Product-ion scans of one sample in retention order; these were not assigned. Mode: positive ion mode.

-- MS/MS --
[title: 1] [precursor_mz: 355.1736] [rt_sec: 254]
m/e, I(rel)
355.171, 100
202.108, 12
216.122, 12
86.098, 10
159.066, 9
145.050, 6
143.095, 5
147.045, 5
171.006, 4
99.045, 3
250.152, 3
154.089, 3

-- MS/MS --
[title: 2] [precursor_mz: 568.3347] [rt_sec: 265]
m/e, I(rel)
283.060, 100
403.117, 32
169.134, 23
284.063, 18
404.120, 18
197.129, 11
177.054, 7
405.118, 6
219.101, 5
170.138, 4
254.159, 3
104.994, 3
285.066, 3
70.066, 3
184.076, 3
121.025, 3
259.097, 3

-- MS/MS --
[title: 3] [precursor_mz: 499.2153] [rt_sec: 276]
m/e, I(rel)
499.216, 100
437.216, 18
441.251, 9
355.172, 8
439.191, 8
337.164, 7
397.187, 6
438.221, 5
356.177, 3
295.164, 3
120.081, 3
481.204, 3
440.195, 3
385.051, 3
349.023, 2
296.162, 2
333.061, 2
285.067, 2

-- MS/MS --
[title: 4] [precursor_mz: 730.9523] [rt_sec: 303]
m/e, I(rel)
169.134, 100
197.129, 80
559.329, 23
615.872, 21
730.953, 19
231.170, 19
559.830, 17
616.368, 17
310.215, 16
70.066, 16
211.146, 15
183.149, 11
672.913, 11
510.803, 10
441.304, 10
672.411, 10
198.133, 10
367.234, 9

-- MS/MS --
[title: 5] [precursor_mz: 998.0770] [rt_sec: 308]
m/e, I(rel)
998.077, 100
405.213, 88
534.256, 65
258.108, 61
249.160, 42
277.155, 34
843.459, 31
441.306, 31
101.072, 30
211.143, 29
136.075, 22
231.170, 22
406.218, 22
882.496, 21
230.115, 19
292.128, 19
421.177, 19
730.949, 18

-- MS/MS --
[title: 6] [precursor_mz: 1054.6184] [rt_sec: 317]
m/e, I(rel)
231.087, 100
153.056, 34
1052.512, 18
1051.507, 16
171.066, 14
111.044, 13
743.430, 10
331.064, 8
647.346, 8
199.179, 7
744.436, 6
227.175, 6
213.079, 5
437.341, 5
1054.623, 5
534.261, 5
441.314, 5
843.470, 4

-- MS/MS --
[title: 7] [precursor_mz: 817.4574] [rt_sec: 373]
m/e, I(rel)
817.456, 100
197.077, 5

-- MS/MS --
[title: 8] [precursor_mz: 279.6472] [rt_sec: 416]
m/e, I(rel)
184.074, 100
162.947, 47
104.108, 44
180.957, 34
125.001, 30
112.992, 30
136.931, 29
192.959, 21
86.098, 20
210.968, 18
131.001, 18
216.979, 16
198.971, 14
154.941, 12
166.063, 12
240.097, 12
228.981, 10
118.919, 10

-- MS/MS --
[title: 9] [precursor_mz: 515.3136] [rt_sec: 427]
m/e, I(rel)
459.248, 100
104.107, 44
313.274, 24
146.982, 19
460.251, 16
86.097, 6
478.330, 5
314.278, 4
184.074, 3
415.222, 2
240.101, 2
515.312, 2

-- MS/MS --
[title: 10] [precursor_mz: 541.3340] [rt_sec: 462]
m/e, I(rel)
541.334, 100
487.278, 15
104.106, 10
341.303, 8

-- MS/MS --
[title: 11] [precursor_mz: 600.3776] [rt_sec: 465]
m/e, I(rel)
600.377, 100
597.383, 6
429.323, 2
200.955, 2

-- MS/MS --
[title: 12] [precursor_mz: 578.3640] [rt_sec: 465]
m/e, I(rel)
578.364, 100
133.085, 5
575.363, 2
89.063, 2

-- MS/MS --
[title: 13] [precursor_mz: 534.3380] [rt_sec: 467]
m/e, I(rel)
534.338, 100
533.347, 3

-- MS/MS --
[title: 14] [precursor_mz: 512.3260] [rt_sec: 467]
m/e, I(rel)
512.323, 100
451.307, 8
509.337, 5
337.198, 4
283.265, 4

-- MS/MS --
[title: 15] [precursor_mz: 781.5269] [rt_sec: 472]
m/e, I(rel)
781.531, 100
184.073, 13
451.306, 5
237.109, 4

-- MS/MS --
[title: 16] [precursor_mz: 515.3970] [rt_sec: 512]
m/e, I(rel)
350.258, 100
231.143, 66
223.050, 46
350.759, 46
387.242, 36
331.215, 34
313.206, 28
112.028, 28
295.195, 27
131.003, 17
388.246, 13
405.255, 13
149.011, 12
351.260, 9
313.273, 8
240.149, 8
256.263, 8
314.208, 6

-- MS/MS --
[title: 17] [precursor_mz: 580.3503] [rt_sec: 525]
m/e, I(rel)
580.350, 100
309.284, 9
577.348, 3

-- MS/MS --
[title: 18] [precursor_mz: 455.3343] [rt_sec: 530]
m/e, I(rel)
455.336, 100

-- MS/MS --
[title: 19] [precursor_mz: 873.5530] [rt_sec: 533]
m/e, I(rel)
873.554, 100
184.076, 5
146.982, 4
270.977, 3

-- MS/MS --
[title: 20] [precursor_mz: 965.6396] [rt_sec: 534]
m/e, I(rel)
965.635, 100
140.072, 6
551.526, 5
829.543, 5
963.609, 5
628.496, 4

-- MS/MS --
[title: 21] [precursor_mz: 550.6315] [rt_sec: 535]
m/e, I(rel)
550.630, 100
97.102, 3

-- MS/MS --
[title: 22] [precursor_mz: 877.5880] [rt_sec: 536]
m/e, I(rel)
877.586, 100
810.598, 6
152.067, 2
874.558, 2
272.030, 2
875.603, 2

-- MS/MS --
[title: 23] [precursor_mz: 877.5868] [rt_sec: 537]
m/e, I(rel)
877.583, 100
184.071, 5
810.588, 5
140.067, 5
874.564, 4
875.557, 4

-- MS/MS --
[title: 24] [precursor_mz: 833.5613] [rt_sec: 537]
m/e, I(rel)
833.558, 100
184.073, 29
652.599, 3
831.525, 2
651.465, 2
776.569, 2

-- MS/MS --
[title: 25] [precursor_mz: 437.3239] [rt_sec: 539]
m/e, I(rel)
437.323, 100
331.176, 6
154.028, 4

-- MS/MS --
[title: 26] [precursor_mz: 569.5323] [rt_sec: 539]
m/e, I(rel)
569.532, 100
551.520, 17
311.299, 12
95.018, 11
552.521, 8
317.252, 8
312.313, 8
553.542, 8
283.262, 7
567.342, 7
566.640, 7
184.072, 6
226.947, 6
99.060, 5

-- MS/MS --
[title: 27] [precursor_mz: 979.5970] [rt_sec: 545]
m/e, I(rel)
979.595, 100
683.357, 5
308.291, 4
306.279, 3
810.602, 3
339.290, 3

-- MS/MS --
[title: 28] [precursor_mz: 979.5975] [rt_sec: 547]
m/e, I(rel)
979.594, 100
306.277, 4
683.362, 3
699.407, 2
576.497, 2
810.595, 2
406.837, 2

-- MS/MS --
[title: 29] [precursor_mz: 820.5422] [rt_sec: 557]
m/e, I(rel)
184.073, 100
637.476, 21
761.473, 21
633.585, 18
185.078, 18
817.573, 8
820.542, 8
283.020, 7
186.076, 6
764.607, 6
265.252, 5

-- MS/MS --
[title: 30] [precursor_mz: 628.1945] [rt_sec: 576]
m/e, I(rel)
355.070, 100
223.063, 48
285.010, 37
299.062, 31
356.071, 31
357.070, 22
281.051, 21
371.101, 20
225.047, 18
359.029, 15
341.019, 13
267.001, 13
73.047, 12
372.103, 11
286.009, 9
297.084, 8
224.066, 8
300.065, 7

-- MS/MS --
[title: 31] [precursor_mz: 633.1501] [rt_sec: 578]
m/e, I(rel)
633.149, 100
357.068, 9
223.064, 8
356.073, 7
355.068, 4
361.026, 4
287.007, 4
285.010, 4
343.007, 3
358.065, 3
225.066, 2
195.103, 2

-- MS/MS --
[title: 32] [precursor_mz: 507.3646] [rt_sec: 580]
m/e, I(rel)
507.365, 100
256.264, 14
283.261, 14
195.096, 7
251.123, 6
313.279, 4
252.126, 3
505.207, 3

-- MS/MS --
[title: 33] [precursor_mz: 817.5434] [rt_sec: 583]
m/e, I(rel)
184.074, 100
817.542, 47
185.078, 7
537.302, 5
125.002, 4
639.499, 4
521.306, 3
633.570, 2

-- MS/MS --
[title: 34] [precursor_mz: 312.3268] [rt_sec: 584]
m/e, I(rel)
312.327, 100
109.101, 5

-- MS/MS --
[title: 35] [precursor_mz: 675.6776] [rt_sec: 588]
m/e, I(rel)
338.343, 100
184.074, 97
321.313, 25
303.303, 19
339.352, 17
322.319, 12
128.108, 9
304.308, 8
156.139, 8
114.092, 7
109.103, 7
121.101, 6
95.087, 6
97.104, 6
124.121, 6
284.816, 6
241.236, 5
340.343, 5

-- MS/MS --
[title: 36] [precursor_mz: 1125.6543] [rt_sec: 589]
m/e, I(rel)
1125.656, 100
845.416, 4
846.419, 1

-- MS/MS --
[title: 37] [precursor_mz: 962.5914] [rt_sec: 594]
m/e, I(rel)
962.589, 100
681.348, 7
683.362, 6
682.350, 2
684.366, 2
799.528, 2

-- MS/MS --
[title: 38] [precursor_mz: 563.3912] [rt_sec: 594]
m/e, I(rel)
563.392, 100
282.276, 19
561.394, 13
281.133, 13
310.311, 12
225.111, 10
311.319, 7
339.293, 6
242.850, 5
281.291, 5

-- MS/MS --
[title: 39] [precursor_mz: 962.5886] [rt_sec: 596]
m/e, I(rel)
962.589, 100
681.346, 10
683.362, 7
682.350, 3
684.365, 2
736.532, 2
799.536, 2

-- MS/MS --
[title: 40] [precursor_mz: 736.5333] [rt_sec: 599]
m/e, I(rel)
736.533, 100
482.308, 1

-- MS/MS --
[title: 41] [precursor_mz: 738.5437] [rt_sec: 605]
m/e, I(rel)
738.548, 100
597.488, 21
598.492, 9
736.533, 4
599.495, 3
262.257, 1
304.264, 1
95.085, 1
337.273, 1
263.241, 1
306.282, 1
184.073, 1
260.238, 1
261.221, 1
123.116, 1
335.257, 1

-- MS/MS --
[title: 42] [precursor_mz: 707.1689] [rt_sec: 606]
m/e, I(rel)
707.168, 100
357.068, 7
355.070, 5
223.065, 5
356.069, 3
361.027, 2
373.098, 2
299.066, 2
431.085, 2
301.058, 2
358.070, 2
360.031, 2
283.050, 2
282.052, 1
224.066, 1
359.030, 1
285.012, 1
268.998, 1

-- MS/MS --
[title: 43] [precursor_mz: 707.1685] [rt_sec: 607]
m/e, I(rel)
707.167, 100
223.062, 6
357.070, 6
355.070, 5
184.074, 5
361.027, 4
356.070, 4
358.069, 4
705.529, 4
299.061, 4
287.004, 3
373.096, 3
362.031, 3
285.008, 3
359.027, 3
432.086, 2
281.053, 2
167.056, 2

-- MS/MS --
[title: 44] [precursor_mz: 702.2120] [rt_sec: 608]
m/e, I(rel)
355.070, 100
184.074, 71
299.061, 55
223.062, 48
359.029, 47
262.253, 42
263.256, 40
356.068, 37
285.011, 32
371.101, 28
281.053, 27
429.092, 19
300.065, 19
147.066, 19
535.394, 18
266.999, 18
341.017, 17
225.052, 15

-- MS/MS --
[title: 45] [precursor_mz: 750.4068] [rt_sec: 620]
m/e, I(rel)
709.383, 100
711.380, 53
710.384, 52
712.386, 20
184.074, 4
709.315, 3
713.389, 2

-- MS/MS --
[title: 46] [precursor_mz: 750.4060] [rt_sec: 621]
m/e, I(rel)
709.381, 100
711.380, 61
710.383, 52
712.385, 15
184.073, 5
713.384, 4
709.298, 2

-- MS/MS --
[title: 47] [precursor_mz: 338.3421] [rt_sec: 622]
m/e, I(rel)
121.101, 100
83.086, 95
338.340, 95
102.094, 71
153.128, 67
95.086, 67
139.109, 62
163.148, 62
93.071, 53
97.100, 50
109.103, 49
135.123, 42
125.090, 40
69.072, 38
100.077, 37
88.075, 36
91.055, 34
114.091, 34

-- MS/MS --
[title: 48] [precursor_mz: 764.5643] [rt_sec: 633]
m/e, I(rel)
764.565, 100
184.074, 50
284.810, 5
262.259, 4
337.276, 4
761.594, 3

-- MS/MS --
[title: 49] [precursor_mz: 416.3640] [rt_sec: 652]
m/e, I(rel)
151.075, 100
416.365, 34
150.068, 22
191.106, 21
152.081, 13
177.091, 8
163.075, 4
205.124, 3
192.111, 3
123.080, 3
164.083, 3
122.071, 2
135.080, 2

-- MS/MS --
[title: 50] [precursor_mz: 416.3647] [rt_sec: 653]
m/e, I(rel)
151.075, 100
416.365, 25
191.107, 22
150.067, 22
152.081, 16
177.091, 7
164.083, 5
123.079, 4
122.073, 3
205.123, 3
192.111, 3
163.076, 2

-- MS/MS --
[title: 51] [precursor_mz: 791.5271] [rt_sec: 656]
m/e, I(rel)
791.529, 100
184.074, 31
535.287, 9
615.493, 4
536.289, 3
190.903, 3
511.295, 3
789.604, 2
185.072, 2
616.502, 2
605.556, 1
337.283, 1

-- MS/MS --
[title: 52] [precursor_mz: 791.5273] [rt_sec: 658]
m/e, I(rel)
791.529, 100
184.074, 16
535.287, 13
511.290, 9
789.549, 6
615.498, 4
536.283, 4
512.287, 3
190.901, 2
616.496, 2
507.288, 2
789.620, 1
483.291, 1
509.305, 1
467.298, 1
239.234, 1
788.624, 1
185.073, 1

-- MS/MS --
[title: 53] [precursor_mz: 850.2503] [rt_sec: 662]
m/e, I(rel)
355.070, 100
356.071, 39
371.101, 35
299.061, 31
429.088, 27
359.029, 25
223.063, 20
357.069, 19
372.102, 15
281.052, 15
341.017, 14
445.120, 12
285.010, 11
430.088, 10
297.082, 9
360.029, 8
149.045, 8
300.063, 7

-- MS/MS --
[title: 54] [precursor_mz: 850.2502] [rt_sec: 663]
m/e, I(rel)
355.071, 100
371.101, 44
356.071, 33
299.063, 33
429.087, 28
359.027, 27
223.064, 27
357.069, 18
445.118, 14
281.052, 14
372.099, 13
285.006, 12
225.046, 11
341.020, 11
300.064, 11
266.998, 11
430.095, 10
360.032, 10

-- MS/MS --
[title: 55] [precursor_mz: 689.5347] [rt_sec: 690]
m/e, I(rel)
689.533, 100
686.432, 13
686.601, 7
190.901, 5
687.423, 5
267.119, 4

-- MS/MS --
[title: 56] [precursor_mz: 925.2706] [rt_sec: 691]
m/e, I(rel)
355.070, 100
371.101, 49
429.088, 41
356.070, 35
359.027, 27
299.063, 27
357.070, 19
445.122, 18
223.064, 17
372.103, 16
341.019, 15
281.052, 14
430.090, 14
285.008, 12
373.098, 11
297.084, 9
360.031, 9
431.087, 9

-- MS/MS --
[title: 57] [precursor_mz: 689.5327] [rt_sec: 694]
m/e, I(rel)
689.531, 100
686.440, 10
195.099, 3
123.040, 2
687.446, 2

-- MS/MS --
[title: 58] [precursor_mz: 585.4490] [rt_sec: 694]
m/e, I(rel)
585.449, 100
558.011, 3
529.395, 2
583.337, 2
209.076, 2
197.081, 2
196.107, 2
123.044, 2
583.493, 2

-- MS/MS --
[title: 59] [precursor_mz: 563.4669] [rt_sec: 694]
m/e, I(rel)
209.117, 100
237.111, 49
561.397, 12
238.115, 11
210.122, 11
153.052, 9
310.310, 8
561.356, 6
293.172, 6
181.050, 5
560.393, 5
111.042, 4
191.107, 4
299.309, 4
282.278, 4
313.833, 4
267.123, 3
162.910, 3

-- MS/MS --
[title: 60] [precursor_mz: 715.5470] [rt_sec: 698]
m/e, I(rel)
715.549, 100
712.432, 4
137.056, 4
713.443, 4
713.366, 3

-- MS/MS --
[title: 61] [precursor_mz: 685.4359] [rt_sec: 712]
m/e, I(rel)
685.435, 100

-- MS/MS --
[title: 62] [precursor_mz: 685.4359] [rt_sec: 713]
m/e, I(rel)
685.436, 100

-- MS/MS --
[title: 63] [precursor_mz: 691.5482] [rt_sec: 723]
m/e, I(rel)
691.548, 100
688.447, 1
383.213, 1
197.081, 1
237.111, 1

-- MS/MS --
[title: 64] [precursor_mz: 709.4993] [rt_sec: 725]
m/e, I(rel)
641.512, 100
642.514, 36
643.522, 13
90.976, 3

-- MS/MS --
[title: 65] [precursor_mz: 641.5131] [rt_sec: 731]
m/e, I(rel)
641.512, 100
311.291, 15
639.404, 10
339.289, 9
337.280, 8
639.348, 6
337.181, 5

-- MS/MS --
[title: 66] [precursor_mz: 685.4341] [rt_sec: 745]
m/e, I(rel)
685.436, 100
158.962, 6
683.452, 3

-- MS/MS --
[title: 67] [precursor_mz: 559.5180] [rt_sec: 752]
m/e, I(rel)
559.518, 100
158.966, 7
283.114, 6
557.472, 6
90.978, 5
263.131, 5

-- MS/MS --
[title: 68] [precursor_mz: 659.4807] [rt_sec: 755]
m/e, I(rel)
591.495, 100
592.496, 40
656.600, 10
90.978, 9
593.506, 9
137.059, 5
181.081, 5
657.504, 4
319.002, 4

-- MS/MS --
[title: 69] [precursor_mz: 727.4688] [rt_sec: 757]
m/e, I(rel)
591.494, 100
685.440, 59
592.500, 39
686.440, 17
687.449, 11
593.503, 8
158.968, 6
115.966, 4

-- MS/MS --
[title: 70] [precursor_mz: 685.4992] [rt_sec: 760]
m/e, I(rel)
617.510, 100
618.516, 38
619.517, 9
90.978, 3
301.215, 3
682.580, 2

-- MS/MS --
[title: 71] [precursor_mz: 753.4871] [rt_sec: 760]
m/e, I(rel)
617.511, 100
618.514, 54
711.387, 12
709.386, 11
619.524, 6
156.987, 5
337.162, 5
712.397, 4
710.373, 4

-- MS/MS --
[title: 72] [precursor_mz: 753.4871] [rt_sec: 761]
m/e, I(rel)
617.512, 100
618.512, 33
709.375, 22
710.386, 12
711.380, 11
712.378, 9
158.966, 8
619.511, 7
751.492, 5

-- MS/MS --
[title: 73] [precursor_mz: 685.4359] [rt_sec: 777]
m/e, I(rel)
685.441, 100
617.519, 10
618.511, 9
683.434, 6

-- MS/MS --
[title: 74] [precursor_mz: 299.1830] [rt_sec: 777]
m/e, I(rel)
299.183, 100
253.175, 18
254.182, 6
256.260, 5

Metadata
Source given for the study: food metagenome
Instrument: maXis
Preparation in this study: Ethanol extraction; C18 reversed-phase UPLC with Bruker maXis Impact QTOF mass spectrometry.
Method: C18 RP-UPLC, Bruker maXis Impact QTOF
Material: food
Extract: ethanol
Project: ONR - Human Diet - QTOF
Repository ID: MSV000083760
